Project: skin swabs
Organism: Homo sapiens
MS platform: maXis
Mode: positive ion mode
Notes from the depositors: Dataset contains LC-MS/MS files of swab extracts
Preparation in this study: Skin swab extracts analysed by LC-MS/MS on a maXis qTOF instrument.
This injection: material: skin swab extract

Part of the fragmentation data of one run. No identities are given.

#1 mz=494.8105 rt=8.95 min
149.0242 / 31; 190.9078 / 52; 228.1186 / 100; 229.1508 / 24; 248.9141 / 34; 274.7910 / 32; 291.0770 / 24; 296.0598 / 22; 296.0845 / 32; 307.7992 / 25; 318.7818 / 31; 319.7996 / 33; 324.0370 / 50; 336.7987 / 33; 342.1674 / 27; 363.7838 / 22; 364.7948 / 28; 365.1624 / 24; 366.1628 / 24; 419.2688 / 36; 426.7919 / 28; 445.8929 / 33; 463.2599 / 23; 471.7938 / 42; 476.4276 / 21; 477.4018 / 25; 488.8278 / 28; 492.3906 / 24

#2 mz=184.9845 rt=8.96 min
94.9907 / 8; 114.9594 / 30; 127.0957 / 5; 128.0716 / 31; 140.9937 / 30; 141.0853 / 51; 143.9570 / 100; 157.9865 / 32; 161.9734 / 33; 170.9519 / 33; 179.9903 / 21

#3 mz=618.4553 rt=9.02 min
99.0800 / 9; 101.0974 / 28; 115.0755 / 9; 115.1110 / 63; 116.0808 / 10; 116.1247 / 6; 117.0920 / 72; 118.0944 / 12; 157.1216 / 5; 159.1411 / 9; 173.1549 / 100; 174.1534 / 11; 175.1342 / 51; 175.1581 / 6; 176.1351 / 11; 181.1912 / 5; 212.9157 / 5; 233.1758 / 48; 257.8613 / 5; 258.9443 / 5; 271.1330 / 5; 291.2125 / 9; 349.2582 / 6; 350.2565 / 9; 367.2701 / 5; 426.3221 / 6; 465.3385 / 12; 541.3915 / 6

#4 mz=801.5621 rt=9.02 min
117.0901 / 4; 197.1161 / 6; 233.1758 / 6; 251.1974 / 4; 313.1996 / 6; 319.9062 / 5; 379.3061 / 5; 380.9811 / 5; 476.3345 / 9; 537.3535 / 5; 554.9938 / 4; 573.3071 / 4; 587.0580 / 6; 587.5379 / 5; 597.4138 / 5; 610.9832 / 4; 621.4302 / 5; 640.4532 / 13; 640.9423 / 6; 661.4394 / 4; 679.4806 / 5; 738.5010 / 5; 754.8613 / 7; 758.3678 / 5; 795.5715 / 6; 798.8994 / 6; 799.7178 / 5; 801.5667 / 100

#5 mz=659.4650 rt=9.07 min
115.1089 / 24; 115.1260 / 21; 173.1221 / 22; 173.1537 / 100; 174.1539 / 20; 219.0315 / 21; 228.1165 / 15; 231.1980 / 45; 234.1806 / 22; 241.2019 / 20; 273.1628 / 14; 287.9253 / 19; 291.2234 / 17; 330.8530 / 22; 350.2710 / 13; 354.9844 / 23; 366.2752 / 15; 369.2463 / 21; 389.2515 / 15; 407.3232 / 16; 430.2926 / 17; 535.3065 / 16; 564.9127 / 22; 622.9948 / 23; 629.9727 / 17; 642.6656 / 13; 657.5290 / 17; 657.9512 / 19

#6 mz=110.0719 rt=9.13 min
98.5107 / 84; 99.5155 / 50; 110.0703 / 100

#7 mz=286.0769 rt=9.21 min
118.9556 / 11; 213.0742 / 7; 215.8997 / 9; 218.8893 / 9; 224.0284 / 5; 228.1199 / 100; 228.1904 / 6; 229.1203 / 13; 230.8613 / 9; 234.9017 / 12; 240.2284 / 25; 243.8913 / 13; 261.8918 / 27; 262.7954 / 4; 268.7737 / 5; 279.9097 / 5

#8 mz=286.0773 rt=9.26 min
80.9495 / 20; 126.9656 / 30; 176.8610 / 18; 202.8682 / 12; 215.8881 / 14; 227.1816 / 20; 228.1194 / 100; 228.8924 / 12; 229.1191 / 19; 243.0618 / 13; 245.1187 / 16; 245.8898 / 20; 248.0903 / 16; 261.8959 / 13; 284.2897 / 10; 286.0791 / 19

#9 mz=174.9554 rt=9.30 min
133.9312 / 100

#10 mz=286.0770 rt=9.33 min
139.9838 / 17; 199.0506 / 19; 212.8822 / 22; 215.9632 / 30; 222.8663 / 20; 226.1021 / 27; 228.1224 / 100; 231.8626 / 24; 243.8969 / 40; 244.0202 / 19; 245.0956 / 19; 257.2487 / 6; 258.9031 / 28; 261.8938 / 14; 262.8980 / 20; 266.2155 / 12; 266.2473 / 18; 284.2922 / 38; 284.3305 / 25

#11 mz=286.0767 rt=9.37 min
80.9444 / 17; 124.1200 / 15; 162.8630 / 4; 228.1203 / 100; 229.1330 / 7; 230.8782 / 15; 243.9068 / 23; 245.9812 / 10; 250.2185 / 20; 251.2350 / 22; 251.9211 / 17; 253.8393 / 4; 261.8933 / 25; 284.3340 / 19; 286.0800 / 26

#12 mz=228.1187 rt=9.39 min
78.0246 / 17; 85.1061 / 100; 85.9399 / 64; 108.0567 / 84; 185.9665 / 67; 186.9832 / 62; 191.9943 / 79; 210.1430 / 71
